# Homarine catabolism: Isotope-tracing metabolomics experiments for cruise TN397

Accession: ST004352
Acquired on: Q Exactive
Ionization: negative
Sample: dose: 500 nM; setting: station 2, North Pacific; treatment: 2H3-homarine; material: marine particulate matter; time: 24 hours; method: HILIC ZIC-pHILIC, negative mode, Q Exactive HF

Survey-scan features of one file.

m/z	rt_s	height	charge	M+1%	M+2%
61.0431	538	4.7e4	-	-	-
175.0610	540	3.1e5	-	-	-
214.0807	540	7.5e4	-	-	-
157.0114	540	4.2e4	-	-	-
186.0184	542	6.8e4	-	-	-
215.0096	542	4.2e4	-	-	-
270.1118	543	1.1e5	-	-	-
61.0045	543	7.7e4	-	-	-
148.0621	543	6.9e4	-	-	-
146.0544	543	4.6e4	-	-	-
130.0401	544	4.6e5	-	-	-
107.0433	544	3.9e5	-	-	-
122.0350	544	3.7e5	-	-	-
76.9868	544	2.7e5	-	-	-
93.0083	544	2.7e5	-	-	-
95.0240	544	2.7e5	-	-	-
108.0193	544	2.3e5	-	-	-
136.8907	544	1.9e5	-	-	-
125.0347	544	1.8e5	-	-	-
89.0134	544	1.4e5	-	-	-
189.0777	544	1.4e5	-	-	-
162.0778	544	1.4e5	-	-	-
84.0192	544	1.3e5	-	-	-
160.0509	544	1.2e5	-	-	-
161.0826	544	1.0e5	-	-	-
152.0458	544	1.0e5	-	-	-
138.0300	544	8.0e4	-	-	-
160.0621	544	7.9e4	-	-	-
158.0464	544	7.4e4	-	-	-
123.0190	544	7.1e4	-	-	-
200.0938	544	7.0e4	-	-	-
142.0401	544	6.9e4	-	-	-
225.0893	544	6.9e4	-	-	-
151.0617	544	6.0e4	-	-	-
84.0273	544	5.8e4	-	-	-
123.0667	544	5.7e4	-	-	-
239.1061	544	5.7e4	-	-	-
115.0291	544	5.2e4	-	-	-
204.0886	544	5.1e4	-	-	-
158.0715	544	5.0e4	-	-	-
96.0192	544	4.6e4	-	-	-
115.0138	544	4.5e4	-	-	-
216.0890	545	8.9e4	-	-	-
120.0193	545	8.1e4	-	-	-
202.0732	545	7.9e4	-	-	-
166.0616	545	6.4e4	-	-	-
68.0243	545	5.0e4	-	-	-
95.0604	545	4.4e4	-	-	-
164.0822	545	4.4e4	-	-	-
153.0298	545	4.1e4	-	-	-
169.8334	546	7.5e4	-	-	-
210.0592	546	7.0e4	-	-	-
79.9562	546	5.8e4	-	-	-
307.0360	546	4.6e4	-	-	-
132.9534	547	1.5e5	-	-	-
256.0595	547	1.2e5	-	-	-
167.8361	547	7.9e4	-	-	-
232.9501	547	7.0e4	-	-	-
195.0440	547	5.9e4	-	-	-
165.0187	547	5.1e4	-	-	-
130.9564	547	3.3e5	-	-	-
170.9963	547	8.0e4	-	-	-
230.9521	547	5.8e4	-	-	-
116.0343	547	5.5e4	-	-	-
93.0196	547	5.0e4	-	-	-
258.0567	547	4.8e4	-	-	-
208.1101	547	4.4e4	-	-	-
191.0569	547	4.4e4	-	-	-
135.8939	548	7.4e4	-	-	-
245.0862	548	7.2e4	-	-	-
74.9608	548	5.3e4	-	-	-
61.0011	549	3.8e5	-	-	-
76.9869	549	1.9e5	-	-	-
140.0457	549	9.1e4	-	-	-
108.0386	549	7.8e4	-	-	-
186.0435	549	6.0e4	-	-	-
179.0567	549	5.9e4	-	-	-
119.0353	549	4.5e4	-	-	-
93.0447	549	4.5e4	-	-	-
132.8992	549	4.3e4	-	-	-
150.0301	550	5.1e4	-	-	-
210.0784	551	8.8e4	-	-	-
213.0738	551	8.2e4	-	-	-
174.0779	551	7.9e4	-	-	-
156.0560	551	5.7e4	-	-	-
94.0400	551	5.3e4	-	-	-
94.0036	551	5.3e4	-	-	-
129.0297	551	4.5e4	-	-	-
96.9208	551	4.3e4	-	-	-
140.0708	551	4.3e4	-	-	-
187.0023	551	4.2e4	-	-	-
182.9295	552	8.0e4	-	-	-
423.1513	552	6.4e4	-	-	-
159.9048	552	5.6e4	-	-	-
108.9364	552	4.5e4	-	-	-
242.1041	552	4.4e4	-	-	-
61.0174	553	3.6e5	-	-	-
230.1049	553	4.4e4	-	-	-
167.0126	554	1.9e5	-	-	-
258.0987	554	1.7e5	-	-	-
286.9122	554	1.3e5	-	-	-
209.9339	554	1.2e5	-	-	-
289.0700	554	1.1e5	-	-	-
152.0015	554	9.3e4	-	-	-
288.9092	554	6.9e4	-	-	-
185.0217	554	6.2e4	-	-	-
210.9314	555	4.0e5	-	-	-
330.9194	555	1.2e5	-	-	-
138.8744	555	7.3e4	-	-	-
332.9164	555	6.2e4	-	-	-
256.2364	555	5.2e4	-	-	-
395.1565	555	5.2e4	-	-	-
211.9310	555	4.6e4	-	-	-
134.8644	555	4.3e4	-	-	-
155.9104	556	2.2e5	1	20	93
312.9089	556	8.2e4	-	-	-
112.0142	557	5.5e4	-	-	-
129.0548	557	4.9e4	-	-	-
412.1478	558	9.8e4	-	-	-
258.9212	558	5.3e4	-	-	-
314.9060	558	5.0e4	-	-	-
132.8669	559	6.8e4	-	-	-
329.9226	559	4.9e4	-	-	-
183.0671	560	7.1e4	-	-	-
247.0608	560	6.2e4	-	-	-
108.0386	560	5.8e4	-	-	-
143.0453	560	5.6e4	-	-	-
191.0569	560	4.8e4	-	-	-
98.0348	560	4.3e4	-	-	-
188.0574	560	4.3e4	-	-	-
136.8766	561	5.2e4	-	-	-
84.0273	561	5.1e4	-	-	-
160.0275	561	4.5e4	-	-	-
257.9393	563	2.5e5	-	-	-
155.0107	563	8.4e4	-	-	-
259.9364	563	8.0e4	-	-	-
96.9207	563	7.3e4	-	-	-
154.0172	564	2.4e5	-	-	-
196.0647	564	1.8e5	-	-	-
259.1303	564	1.1e5	-	-	-
182.0929	564	6.2e4	-	-	-
293.1146	564	5.0e4	-	-	-
61.0041	565	5.1e4	-	-	-
61.0366	567	5.5e4	-	-	-
61.0173	568	2.9e5	-	-	-
188.0930	568	5.9e4	-	-	-
200.0938	569	8.8e4	-	-	-
216.0889	569	7.3e4	-	-	-
108.0386	569	7.2e4	-	-	-
166.0616	569	6.0e4	-	-	-
119.0353	569	5.4e4	-	-	-
228.0890	569	5.3e4	-	-	-
243.0999	569	4.6e4	-	-	-
193.0727	569	4.1e4	-	-	-
146.0544	569	5.0e4	-	-	-
480.9095	569	4.1e4	-	-	-
156.9970	570	1.9e5	-	-	-
156.0045	570	1.4e5	-	-	-
144.0558	571	1.2e5	-	-	-
216.0988	572	5.9e4	-	-	-
137.0460	572	4.5e4	-	-	-
122.0350	574	2.9e5	-	-	-
66.0085	574	2.4e5	-	-	-
117.0197	574	9.0e4	-	-	-
133.0399	574	8.9e4	-	-	-
80.0243	574	8.8e4	-	-	-
175.0719	574	7.1e4	-	-	-
94.0036	574	5.3e4	-	-	-
151.0617	574	5.2e4	-	-	-
109.0509	574	5.1e4	-	-	-
94.0400	574	4.7e4	-	-	-
114.0550	575	2.0e5	-	-	-
135.0667	575	8.9e4	-	-	-
210.0784	575	6.1e4	-	-	-
195.0438	575	5.3e4	-	-	-
178.0616	575	4.2e4	-	-	-
232.9246	576	7.0e4	-	-	-
157.0054	576	5.7e4	-	-	-
76.0028	577	7.8e4	-	-	-
139.0504	577	4.5e4	-	-	-
61.0175	578	3.1e5	-	-	-
133.8861	578	4.5e4	-	-	-
152.9950	580	4.0e5	-	-	-
213.0737	580	4.5e4	-	-	-
94.9240	581	3.9e5	-	-	-
99.0188	581	1.1e5	-	-	-
180.0661	582	5.8e4	-	-	-
228.0889	582	4.4e4	-	-	-
80.9640	583	3.6e5	-	-	-
282.0846	584	9.5e4	-	-	-
318.0614	584	8.3e4	-	-	-
61.0011	585	2.3e5	-	-	-
214.0810	590	4.4e4	-	-	-
115.0139	590	4.2e4	-	-	-
187.0972	591	6.9e4	-	-	-
280.0598	593	4.3e4	-	-	-
91.0290	593	3.9e5	-	-	-
76.9869	593	2.9e5	-	-	-
414.1635	593	1.1e5	-	-	-
61.0035	593	4.1e4	-	-	-
